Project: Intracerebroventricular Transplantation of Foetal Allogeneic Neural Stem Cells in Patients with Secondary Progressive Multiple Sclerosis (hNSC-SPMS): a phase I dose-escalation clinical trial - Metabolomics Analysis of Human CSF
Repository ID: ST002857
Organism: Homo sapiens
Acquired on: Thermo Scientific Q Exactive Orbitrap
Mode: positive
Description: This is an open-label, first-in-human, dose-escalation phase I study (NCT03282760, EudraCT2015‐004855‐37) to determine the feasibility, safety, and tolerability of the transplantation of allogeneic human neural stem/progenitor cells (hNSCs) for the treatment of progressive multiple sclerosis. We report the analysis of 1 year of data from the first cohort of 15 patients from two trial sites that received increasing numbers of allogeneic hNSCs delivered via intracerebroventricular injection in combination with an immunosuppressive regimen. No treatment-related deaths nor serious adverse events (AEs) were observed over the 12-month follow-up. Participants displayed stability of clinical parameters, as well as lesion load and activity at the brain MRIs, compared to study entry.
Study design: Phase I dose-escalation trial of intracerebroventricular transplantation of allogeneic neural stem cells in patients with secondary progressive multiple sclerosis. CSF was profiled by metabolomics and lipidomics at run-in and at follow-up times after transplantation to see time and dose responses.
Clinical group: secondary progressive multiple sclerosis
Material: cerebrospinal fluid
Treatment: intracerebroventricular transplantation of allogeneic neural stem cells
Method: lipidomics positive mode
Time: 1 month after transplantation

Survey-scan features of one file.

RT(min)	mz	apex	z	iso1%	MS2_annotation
1.58	228.021	8.5e5	1	10
1.58	210.991	5.5e5	-	-
1.58	284.120	5.2e5	1	14
1.58	174.040	5.2e5	-	-
1.58	230.981	4.0e5	-	-
1.60	389.111	3.1e7	1	31
1.60	411.093	1.4e7	1	32
1.60	211.081	3.5e6	1	5
1.60	226.042	2.3e6	1	7
1.60	427.067	1.9e6	1	31
1.60	285.100	1.8e6	-	-
1.60	192.050	1.7e6	1	6
1.60	287.079	1.3e6	-	-
1.60	406.138	1.2e6	1	29
1.60	269.069	9.3e5	-	-
1.60	289.059	7.0e5	-	-
1.60	253.128	6.4e5	-	-
1.60	249.057	5.8e5	1	11
1.60	250.055	5.7e5	1	8
1.60	271.048	5.6e5	-	-
1.60	230.000	5.3e5	-	-
1.60	251.037	4.6e5	-	-
1.60	471.102	3.9e5	1	45
1.60	393.105	3.7e5	-	-
1.60	252.035	3.5e5	-	-
1.60	213.061	3.3e5	-	-
1.60	153.003	3.2e5	-	-
1.60	133.013	2.6e5	-	-
1.62	237.079	1.1e6	-	-
1.62	403.127	1.1e6	1	27
1.62	434.169	4.0e5	1	44
1.62	373.080	3.7e5	-	-
1.62	425.109	3.7e5	1	31
1.62	420.153	2.9e5	-	-
1.64	391.090	9.7e5	1	26
1.64	408.117	9.3e5	1	33
1.64	395.276	4.7e5	1	20
1.64	433.138	3.3e5	1	43
1.66	355.284	1.2e6	1	24
1.72	558.134	1.0e6	-	-
1.72	630.173	4.9e5	1	56
1.72	671.199	4.7e5	1	56
1.79	353.266	1.4e6	1	20
1.79	313.273	6.5e5	1	30
1.81	637.304	1.8e6	-	-
1.81	654.331	1.7e6	-	-
1.81	413.275	3.5e5	-	-
1.81	331.284	3.4e5	-	-
1.83	371.101	2.8e8	1	36
1.83	554.175	1.5e8	1	52
1.83	355.069	4.9e7	1	27
1.83	537.149	3.8e7	1	48
1.83	519.138	1.9e7	1	46
1.83	559.131	1.2e7	1	46
1.83	595.202	9.5e6	1	50
1.83	315.093	4.1e6	-	-
1.83	575.104	3.6e6	1	44
1.83	375.093	2.8e6	1	16
1.83	503.107	2.4e6	1	48
1.83	582.206	1.4e6	1	52
1.83	266.998	9.1e5	-	-
1.83	268.978	6.7e5	-	-
1.83	147.066	6.3e5	-	-
1.83	359.062	5.8e5	1	20
1.83	317.089	5.7e5	-	-
1.83	341.053	5.3e5	-	-
1.83	568.191	5.1e5	1	60
1.83	125.100	4.2e5	-	-
1.83	371.302	4.0e5	-	-
1.83	581.114	3.8e5	-	-
1.83	579.101	2.8e5	-	-
1.83	536.165	2.7e5	-	-
1.85	618.101	9.1e5	1	53
1.87	165.051	3.9e5	-	-
1.89	325.235	3.1e5	-	-
1.91	228.021	8.0e5	-	-
1.91	284.047	4.3e5	-	-
1.91	284.029	3.6e5	-	-
1.91	267.034	3.3e5	-	-
1.91	266.069	2.9e5	-	-
1.93	297.082	8.1e7	-	-
1.93	463.130	7.9e7	1	42	C23H22F3N2O3S+
1.93	223.063	7.2e7	1	2
1.93	445.119	7.1e7	1	42
1.93	299.061	3.9e7	-	-
1.93	281.051	2.4e7	-	-
1.93	298.082	1.7e7	-	-
1.93	485.112	1.5e7	1	39
1.93	225.043	1.4e7	-	-
1.93	341.108	1.4e7	1	20
1.93	209.102	1.1e7	1	5
1.93	299.078	1.1e7	1	13
1.93	429.088	1.1e7	1	35
1.93	224.063	9.6e6	1	8
1.93	300.061	7.6e6	-	-
1.93	149.045	6.6e6	1	4
1.93	322.077	6.2e6	-	-
1.93	167.055	6.0e6	1	4
1.93	301.058	4.9e6	-	-
1.93	494.172	4.7e6	1	37
1.93	227.022	4.7e6	1	2
1.93	191.092	4.5e6	1	6
1.93	283.121	4.4e6	-	-
1.93	282.049	4.3e6	-	-
1.93	248.059	4.0e6	-	-
1.93	190.071	3.0e6	1	5
1.93	501.086	3.0e6	1	38
1.93	283.047	2.9e6	-	-
1.93	229.001	2.6e6	-	-
1.93	211.081	2.5e6	-	-
1.93	207.032	2.4e6	-	-
1.93	251.149	2.3e6	1	8
1.93	151.024	2.2e6	1	4
1.93	477.146	2.0e6	1	37
1.93	250.038	2.0e6	-	-
1.93	226.042	1.9e6	1	8
1.93	283.030	1.9e6	-	-
1.93	521.183	1.8e6	1	35
1.93	285.100	1.7e6	-	-
1.93	467.124	1.6e6	1	28
1.93	237.079	1.6e6	-	-
1.93	449.114	1.5e6	1	22
1.93	169.034	1.5e6	-	-
1.93	227.039	1.4e6	-	-
1.93	264.090	1.3e6	-	-
1.93	508.188	1.2e6	1	35
1.93	323.077	1.2e6	-	-
1.93	287.079	1.2e6	-	-
1.93	252.017	1.1e6	-	-
1.93	210.102	1.0e6	1	12
1.93	192.050	9.0e5	-	-
1.93	338.109	8.3e5	1	25
1.93	462.146	8.3e5	-	-
1.93	324.074	7.9e5	1	31
1.93	193.071	7.9e5	-	-
1.93	269.069	7.4e5	-	-
1.93	302.057	7.2e5	-	-
1.93	289.059	6.3e5	-	-
1.93	168.055	6.2e5	-	-
1.93	150.044	6.1e5	-	-
1.93	285.009	6.0e5	-	-
1.93	357.140	5.2e5	1	28
1.93	540.123	5.1e5	1	48
1.93	192.091	5.1e5	-	-
1.93	359.119	4.7e5	1	17
1.93	284.120	4.5e5	1	21
1.93	271.048	4.4e5	-	-
1.93	249.057	4.3e5	-	-
1.93	489.106	4.1e5	1	26
1.93	179.876	3.9e5	-	-
1.93	210.991	3.9e5	-	-
1.93	174.040	3.9e5	-	-
1.93	250.055	3.8e5	-	-
1.93	230.000	3.8e5	-	-
1.93	208.032	3.6e5	-	-
1.93	499.128	3.3e5	1	46
1.93	285.027	3.2e5	-	-
1.93	230.981	2.8e5	-	-
1.93	171.014	2.7e5	-	-
1.95	704.190	4.4e5	1	61
1.95	745.218	3.3e5	1	58
1.95	709.147	2.7e5	-	-
1.97	480.157	3.0e7	1	42
1.97	415.036	3.7e6	1	29
1.97	359.028	1.2e6	1	23
1.97	507.095	9.3e5	1	50
1.97	545.120	7.1e5	1	56
1.97	341.017	7.0e5	1	25
1.97	489.145	6.7e5	1	39
1.97	547.224	5.4e5	1	38
1.97	487.167	4.6e5	-	-
1.97	391.090	3.9e5	-	-
1.97	448.100	2.9e5	-	-
1.99	505.177	5.5e6	1	42
1.99	431.068	9.8e5	1	31
1.99	486.145	5.3e5	-	-
1.99	433.138	3.3e5	1	41
1.99	561.097	2.7e5	1	40
1.99	475.094	2.7e5	1	34
2.01	690.140	1.2e6	1	64
2.01	403.127	9.6e5	1	27
2.01	425.109	3.0e5	-	-
2.05	628.194	1.4e8	1	58
2.05	669.220	1.3e7	1	58
2.05	611.168	6.3e6	1	53
2.05	633.149	6.2e6	1	52
2.05	593.157	4.6e6	1	56
2.05	241.074	3.2e6	-	-
2.05	389.111	2.5e6	1	29
2.05	656.225	8.2e5	-	-
2.05	242.073	3.9e5	-	-
2.05	658.225	3.6e5	-	-
2.05	642.209	3.0e5	-	-
2.05	243.071	3.0e5	-	-
2.09	558.136	1.1e6	-	-
2.14	614.143	9.5e5	1	47
2.14	695.357	4.9e5	-	-
2.16	568.191	1.0e7	1	49
2.16	637.304	1.8e6	1	40
2.16	654.331	1.6e6	1	40
2.16	149.023	8.9e5	-	-
2.18	371.101	2.8e8	1	36
2.18	554.175	1.7e8	1	52
2.18	537.149	4.2e7	1	47
2.18	519.139	2.3e7	1	46
2.18	559.131	1.2e7	1	44
2.18	595.202	9.9e6	1	55
2.18	315.093	4.8e6	-	-
2.18	415.127	4.8e6	1	31
2.18	375.093	3.2e6	1	19
2.18	575.105	3.1e6	1	50
2.18	503.107	3.1e6	1	47
2.18	582.207	1.3e6	1	58
2.18	316.092	8.3e5	-	-
2.18	317.089	6.7e5	1	9
2.18	341.053	5.1e5	-	-
2.18	536.165	3.7e5	-	-
2.20	632.170	1.7e6	-	-
2.20	523.097	1.3e6	1	41
2.20	635.127	7.5e5	1	65
2.20	579.103	4.1e5	1	49
2.20	475.002	3.1e5	1	37
2.20	583.154	2.9e5	-	-
2.22	353.266	1.2e6	1	16
2.22	618.101	8.7e5	1	62
2.22	313.273	7.0e5	1	17
2.22	331.283	3.5e5	-	-
2.24	702.213	2.8e7	1	66
2.24	743.239	5.2e6	1	68
2.24	707.168	1.1e6	1	57
2.24	667.176	6.9e5	1	61
2.24	723.142	3.3e5	-	-
2.28	505.086	4.5e5	1	36
2.30	494.173	5.4e6	1	41
2.30	477.146	2.5e6	1	39
2.30	338.341	1.7e6	1	25
2.30	237.079	1.7e6	-	-
2.30	540.124	8.5e5	1	39
2.30	499.128	6.1e5	1	34
2.30	449.115	5.3e5	-	-
2.30	373.081	4.6e5	-	-
2.30	688.160	2.9e5	1	60
2.34	463.130	3.6e7	1	42
2.34	429.088	8.0e6	1	34
2.34	485.112	5.8e6	1	39
2.34	415.036	4.0e6	1	33	C13H19O11S2+
2.34	642.209	2.3e6	1	61
2.34	359.028	1.3e6	1	21
2.34	507.095	1.0e6	1	40
2.34	501.086	8.7e5	1	41
2.34	447.099	8.1e5	1	38
2.34	489.146	6.7e5	1	43
2.34	545.121	6.7e5	1	54
2.34	391.091	4.8e5	1	22
2.34	475.094	4.1e5	1	40
2.34	326.964	3.3e5	1	32
2.34	561.098	2.8e5	1	43
2.34	344.976	2.7e5	-	-
2.34	605.178	2.6e5	1	52
2.36	480.157	2.7e7	1	43
2.36	505.177	7.8e6	1	43
2.36	690.140	1.7e6	1	63
2.36	523.188	1.0e6	1	42
2.36	547.224	8.5e5	1	45
2.36	467.124	7.0e5	1	23
2.36	341.017	6.5e5	1	29
2.36	484.151	6.3e5	-	-
2.36	486.146	6.2e5	1	35
2.36	487.167	5.3e5	1	43
2.36	433.138	5.0e5	1	41
2.36	401.075	2.7e5	1	26
2.38	628.194	1.4e8	1	58
2.38	633.149	6.3e6	1	55
2.38	593.157	4.9e6	1	54
2.38	389.111	2.5e6	1	22
2.38	577.126	5.9e5	1	55
2.40	669.220	1.3e7	1	59
2.40	611.168	6.2e6	1	54
2.40	776.231	2.2e6	1	68
2.40	649.123	1.5e6	1	59
2.40	656.226	7.0e5	1	64
2.44	284.295	5.5e5	1	20
2.51	568.191	1.4e7	1	52
2.51	519.139	5.2e6	1	47
2.51	609.218	1.4e6	1	54
2.51	614.143	1.1e6	1	58
2.51	503.107	7.6e5	1	45
2.51	573.147	4.7e5	1	48
2.51	551.165	3.8e5	1	43
2.51	716.228	3.2e5	1	62
2.53	630.173	6.4e6	1	60
2.53	595.136	1.7e6	1	50
2.53	635.128	1.4e6	1	60
2.53	523.097	1.3e6	1	48
2.53	583.154	5.9e5	1	48
2.53	613.146	3.9e5	-	-
2.53	563.074	3.8e5	1	50
2.53	475.003	3.5e5	1	50
2.53	579.105	3.5e5	-	-
2.53	655.194	3.4e5	1	55
2.53	672.198	3.2e5	1	67
2.55	391.284	5.0e6	1	27
2.55	149.023	1.4e6	1	9
2.55	413.266	1.4e6	1	24
2.55	279.159	9.0e5	1	18
2.55	209.081	5.5e5	1	11
2.55	191.070	4.9e5	1	12	C11H11O3+
2.55	449.337	3.8e5	1	31
2.55	167.034	3.7e5	1	8
2.57	702.213	3.0e7	1	66
2.57	743.239	7.8e6	1	67
2.57	707.168	1.1e6	1	62
2.57	667.176	6.9e5	1	68
2.57	723.142	3.5e5	1	62
2.57	685.186	3.3e5	1	65
2.57	478.389	2.7e5	1	33
2.59	692.138	4.5e5	-	-
2.59	371.315	4.0e5	1	25
2.63	631.194	3.1e5	-	-
2.63	688.161	2.9e5	1	58
2.68	642.210	3.0e6	1	60
2.68	338.342	2.3e6	1	23
2.68	683.237	8.8e5	1	58
2.70	776.232	3.1e6	1	73
2.70	817.258	2.2e6	1	76
2.79	762.180	6.6e5	1	68
2.81	716.229	3.0e5	1	64
3.03	244.139	6.3e5	1	13
3.05	203.113	1.3e6	1	9
3.05	263.171	5.2e5	1	17
3.05	221.124	2.7e5	-	-
3.11	200.060	5.1e5	-	-
3.11	219.091	3.8e5	-	-
3.20	268.999	1.9e6	-	-
3.20	186.996	8.8e5	-	-
3.20	433.005	4.0e5	-	-
3.20	663.454	2.9e5	1	49
3.20	515.008	2.9e5	-	-
3.20	247.004	2.8e5	-	-
3.55	399.178	3.4e5	1	22
3.74	197.201	6.4e5	1	15	C12H25N2+
3.81	284.295	6.3e5	-	-
3.83	256.264	1.0e6	-	-	C16H34NO+
4.29	376.212	1.6e6	1	23	Bisphenol A (2,3-dihydroxypropyl) glycidyl ether, C21H26O5 [M+NH4]+
4.29	209.117	1.5e6	1	13	C12H17O3+
4.29	395.226	4.2e5	-	-
4.29	377.196	3.3e5	-	-
4.31	183.186	4.5e5	1	12	C11H23N2+
4.31	191.107	4.2e5	1	14
4.33	419.243	3.5e5	-	-
4.42	484.270	6.6e5	-	-	C28H38NO6+
4.46	418.259	5.0e5	-	-	C24H36NO5+
4.48	436.270	7.1e5	1	26
4.50	358.201	1.4e6	1	25	C21H28NO4+
4.52	466.259	3.3e5	-	-	C28H36NO5+
4.65	478.317	4.4e5	-	-
4.72	394.223	1.9e6	-	-	C21H28O6 [M+NH4]+
4.76	219.091	9.0e5	1	12
4.76	132.139	4.8e5	1	8	C7H18NO+
4.76	202.093	3.8e5	-	-
4.76	345.125	3.7e5	1	32
4.76	177.044	3.2e5	-	-
4.76	361.102	2.9e5	1	19
4.76	279.148	2.9e5	1	13
4.78	203.113	2.0e6	1	10
4.78	184.082	1.4e6	1	3
4.78	200.060	9.2e5	1	8
4.78	263.171	8.3e5	1	18
4.78	244.140	7.2e5	1	12
4.78	260.117	3.6e5	1	13
4.78	221.124	2.9e5	1	10
4.78	199.999	2.7e5	-	-
4.78	219.030	2.6e5	-	-
4.81	199.002	5.9e5	-	-
4.81	218.033	3.4e5	-	-
4.81	139.988	2.8e5	-	-
4.81	159.019	2.7e5	-	-
